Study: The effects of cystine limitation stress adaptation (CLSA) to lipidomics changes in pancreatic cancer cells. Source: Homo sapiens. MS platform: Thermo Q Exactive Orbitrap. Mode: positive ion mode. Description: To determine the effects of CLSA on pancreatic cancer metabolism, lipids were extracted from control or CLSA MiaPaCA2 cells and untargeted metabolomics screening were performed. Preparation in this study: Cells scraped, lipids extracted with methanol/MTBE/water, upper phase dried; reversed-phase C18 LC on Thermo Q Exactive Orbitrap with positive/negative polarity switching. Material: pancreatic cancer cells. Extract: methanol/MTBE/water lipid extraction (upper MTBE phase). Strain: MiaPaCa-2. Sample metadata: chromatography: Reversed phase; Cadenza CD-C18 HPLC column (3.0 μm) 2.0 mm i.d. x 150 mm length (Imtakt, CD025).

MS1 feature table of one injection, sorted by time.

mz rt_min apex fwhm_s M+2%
246.1701 1.98 4.8e6 16 -
430.2439 1.98 3.9e6 10 -
356.2796 1.98 3.7e6 22 -
169.0860 1.98 3.6e6 65 -
262.1650 1.98 3.6e6 25 -
326.2538 1.98 3.5e6 23 -
288.1806 1.98 3.5e6 23 -
302.1963 1.98 3.4e6 32 -
288.2171 1.98 3.2e6 32 -
274.1649 1.98 3.1e6 16 -
258.1701 1.98 2.9e6 16 -
286.1650 1.98 2.8e6 22 -
202.1076 1.98 2.7e6 16 -
244.1545 1.98 2.7e6 16 -
274.2014 1.98 2.7e6 29 -
276.1807 1.98 2.7e6 26 -
216.1596 1.98 2.5e6 20 -
188.1283 1.98 2.3e6 16 -
183.1018 1.98 2.3e6 16 -
244.1909 1.98 2.2e6 26 -
286.2015 1.98 2.2e6 29 -
300.1809 1.98 2.2e6 13 -
230.1389 1.98 1.9e6 22 -
193.1437 1.98 1.9e6 20 -
201.1126 1.98 1.9e6 20 -
213.2327 1.98 1.9e6 20 -
300.2169 1.98 1.9e6 25 -
328.2483 1.98 1.7e6 39 -
295.1519 1.98 1.7e6 16 -
170.0663 1.98 1.6e6 16 -
400.2522 1.98 1.6e6 16 -
211.1331 1.98 1.6e6 23 -
356.2432 1.98 1.5e6 35 -
314.1963 1.98 1.5e6 20 -
171.1017 1.98 1.5e6 29 -
370.2590 1.98 1.5e6 35 -
167.1068 1.98 1.5e6 16 -
213.1487 1.98 1.4e6 19 -
153.0911 1.98 1.4e6 29 -
171.1493 1.98 1.3e6 48 -
